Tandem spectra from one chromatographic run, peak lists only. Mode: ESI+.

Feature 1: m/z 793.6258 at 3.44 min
195.037 [8]
321.244 [7]
362.304 [7]
509.035 [3]
599.409 [4]
599.464 [100]
673.408 [6]
733.423 [13]
775.482 [4]

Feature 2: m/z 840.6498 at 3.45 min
184.071 [5]
455.328 [100]
455.349 [39]
840.645 [5]

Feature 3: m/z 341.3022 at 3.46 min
57.077 [4]
59.063 [26]
152.061 [11]
165.068 [3]
171.052 [7]
185.096 [3]
207.118 [2]
229.042 [3]
233.053 [5]
236.978 [3]
259.069 [6]
265.049 [4]
267.283 [5]
285.279 [5]
323.249 [5]
324.186 [6]
324.243 [3]
341.305 [100]

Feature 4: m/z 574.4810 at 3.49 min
135.117 [3]
149.131 [3]
173.133 [3]
277.217 [27]
279.232 [29]
373.310 [3]
473.361 [3]
475.376 [3]
487.368 [3]
515.308 [3]
521.429 [5]
539.443 [14]
557.455 [82]
574.478 [100]

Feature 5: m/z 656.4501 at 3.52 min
219.172 [5]
583.247 [4]
583.361 [6]
596.408 [4]
639.309 [100]
639.418 [32]
656.448 [41]

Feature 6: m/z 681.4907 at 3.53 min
440.208 [7]
495.260 [16]
496.269 [15]
551.311 [6]
552.336 [23]
603.464 [4]
607.421 [8]
608.386 [46]
619.374 [4]
621.048 [9]
621.231 [7]
621.407 [5]
621.441 [6]
664.414 [8]
664.452 [62]
664.478 [28]
672.966 [5]
681.494 [100]

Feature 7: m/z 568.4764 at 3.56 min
133.091 [4]
209.151 [4]
255.232 [4]
261.219 [5]
265.217 [6]
279.231 [23]
281.243 [4]
313.319 [4]
327.210 [5]
371.350 [4]
417.346 [8]
473.421 [4]
487.452 [7]
497.431 [20]
515.442 [26]
533.452 [100]
551.455 [49]
568.473 [65]

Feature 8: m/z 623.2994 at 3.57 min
59.063 [8]
59.072 [1]
195.033 [2]
371.054 [20]
429.109 [4]
429.142 [1]
429.204 [2]
429.251 [2]
561.262 [1]
561.280 [4]
563.211 [1]
563.292 [2]
570.472 [1]
588.464 [1]
588.496 [5]
605.507 [2]
606.532 [4]
623.295 [100]

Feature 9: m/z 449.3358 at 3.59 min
59.062 [100]
116.968 [10]
129.056 [4]
195.038 [32]
196.042 [7]
255.009 [4]
272.982 [5]
279.235 [7]
341.304 [12]
342.305 [45]
342.327 [11]
381.292 [12]
384.320 [7]
396.322 [11]
414.330 [64]
431.315 [10]
431.382 [7]
432.337 [71]

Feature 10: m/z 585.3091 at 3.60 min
116.968 [9]
195.036 [100]
196.042 [3]
371.225 [5]
372.062 [4]
389.236 [5]
479.294 [4]
567.206 [3]
585.306 [14]

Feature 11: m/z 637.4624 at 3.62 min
59.062 [15]
89.059 [4]
195.036 [6]
279.096 [3]
323.220 [6]
337.023 [4]
393.088 [4]
397.269 [5]
443.250 [4]
443.347 [15]
525.179 [7]
577.314 [11]
577.404 [5]
579.435 [14]
581.241 [39]
601.419 [32]
628.961 [10]
637.460 [100]

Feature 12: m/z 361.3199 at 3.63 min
57.074 [13]
58.073 [6]
146.054 [4]
163.076 [12]
164.075 [17]
164.084 [5]
195.032 [38]
240.982 [27]
240.996 [37]
258.995 [20]
268.289 [9]
269.274 [27]
301.034 [10]
301.066 [31]
337.043 [7]
343.312 [100]
344.153 [10]
361.324 [18]

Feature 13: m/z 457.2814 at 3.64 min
314.984 [3]
323.224 [100]
341.234 [12]
396.981 [3]
397.255 [16]
457.283 [70]

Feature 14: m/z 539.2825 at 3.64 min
180.976 [4]
195.041 [4]
213.004 [8]
371.055 [4]
381.300 [6]
405.225 [28]
479.267 [100]
479.305 [7]
539.286 [25]

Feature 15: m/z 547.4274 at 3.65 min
59.061 [14]
217.015 [3]
295.224 [2]
324.903 [2]
324.917 [6]
427.014 [44]
445.024 [9]
487.028 [8]
487.052 [20]
488.252 [2]
512.409 [5]
529.506 [3]
530.412 [3]
530.440 [4]
547.422 [100]

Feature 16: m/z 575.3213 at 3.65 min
209.150 [3]
217.017 [100]
277.220 [10]
279.231 [9]
280.243 [4]
389.336 [4]
457.280 [7]
515.247 [6]
521.434 [4]
522.439 [6]
539.448 [3]
557.451 [14]
558.458 [33]
575.321 [20]

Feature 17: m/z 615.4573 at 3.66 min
89.063 [3]
133.086 [3]
195.035 [6]
217.017 [3]
263.236 [3]
281.243 [2]
282.251 [6]
317.258 [3]
335.190 [2]
481.214 [6]
499.236 [4]
534.523 [9]
555.224 [3]
555.255 [29]
598.513 [11]
606.931 [2]
606.943 [6]
615.457 [100]

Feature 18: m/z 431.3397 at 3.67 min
116.967 [21]
134.978 [3]
195.036 [58]
195.052 [7]
237.082 [100]
339.307 [7]
340.298 [3]
341.302 [7]

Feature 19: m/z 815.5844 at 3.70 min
323.225 [28]
341.237 [5]
397.262 [11]
415.271 [6]
457.283 [100]
663.522 [10]
681.534 [11]
755.568 [39]
815.588 [81]

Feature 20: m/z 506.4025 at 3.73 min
113.061 [9]
187.092 [7]
267.273 [12]
341.304 [65]
341.332 [6]
355.279 [15]
359.314 [56]
397.330 [100]
448.229 [8]
471.363 [73]
471.397 [9]
489.374 [24]
506.405 [27]

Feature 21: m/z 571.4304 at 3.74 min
133.088 [17]
255.224 [29]
256.227 [41]
281.240 [19]
321.242 [24]
372.232 [39]
472.463 [25]
490.464 [75]
500.433 [15]
506.134 [20]
508.482 [36]
511.228 [15]
518.458 [26]
518.479 [38]
535.227 [47]
536.454 [35]
554.490 [43]
571.424 [100]

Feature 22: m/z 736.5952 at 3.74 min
245.158 [5]
268.271 [3]
323.224 [7]
341.303 [15]
342.307 [19]
343.309 [11]
359.313 [18]
360.317 [28]
361.320 [16]
376.341 [10]
377.344 [14]
378.288 [96]
378.344 [11]
378.789 [4]
415.272 [6]
557.441 [100]
557.941 [9]
736.593 [16]

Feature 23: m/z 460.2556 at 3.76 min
216.063 [4]
323.226 [100]
341.240 [3]
341.267 [3]
363.318 [10]
366.311 [7]
379.273 [7]
397.249 [5]
397.266 [8]
425.319 [4]
460.256 [70]

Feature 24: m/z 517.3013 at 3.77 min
323.224 [56]
341.232 [10]
397.260 [11]
457.279 [100]
517.309 [4]

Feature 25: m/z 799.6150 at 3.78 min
175.043 [7]
381.279 [3]
399.294 [15]
423.313 [3]
440.985 [5]
441.304 [100]
647.530 [5]
665.552 [22]
721.573 [7]
739.588 [63]
763.554 [4]
799.608 [48]

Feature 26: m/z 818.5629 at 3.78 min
323.226 [14]
397.259 [5]
460.256 [65]
478.267 [2]
663.521 [2]
681.525 [2]
755.558 [4]
756.569 [3]
818.564 [100]

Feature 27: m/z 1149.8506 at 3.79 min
663.517 [5]
681.523 [4]
755.567 [19]
791.543 [100]
1149.849 [12]

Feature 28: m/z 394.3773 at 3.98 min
59.062 [100]
100.114 [3]
133.083 [5]
146.871 [3]
148.885 [4]
149.022 [8]
195.119 [17]
200.044 [4]
229.927 [4]
232.981 [32]
293.001 [29]
293.026 [14]
311.008 [7]
311.032 [3]
377.264 [3]
377.326 [23]

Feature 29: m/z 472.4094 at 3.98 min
59.062 [57]
278.230 [2]
338.199 [5]
338.247 [3]
341.299 [2]
351.228 [3]
355.262 [3]
409.412 [2]
412.208 [4]
413.277 [5]
413.326 [4]
414.285 [3]
437.386 [11]
454.243 [3]
455.318 [4]
472.406 [100]

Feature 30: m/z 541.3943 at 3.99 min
59.062 [19]
133.089 [11]
177.113 [7]
195.033 [40]
327.194 [10]
328.206 [17]
347.281 [30]
405.229 [22]
441.990 [4]
479.259 [100]
479.321 [12]
481.220 [16]
481.252 [8]
481.269 [53]
523.456 [13]
524.400 [27]
524.421 [23]
524.443 [4]

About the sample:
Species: Homo sapiens
Study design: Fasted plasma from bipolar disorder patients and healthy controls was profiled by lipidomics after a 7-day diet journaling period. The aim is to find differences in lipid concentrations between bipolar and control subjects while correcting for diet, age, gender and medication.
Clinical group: bipolar disorder (type I)
Material: fasted plasma
Method: positive mode QTOF
Title: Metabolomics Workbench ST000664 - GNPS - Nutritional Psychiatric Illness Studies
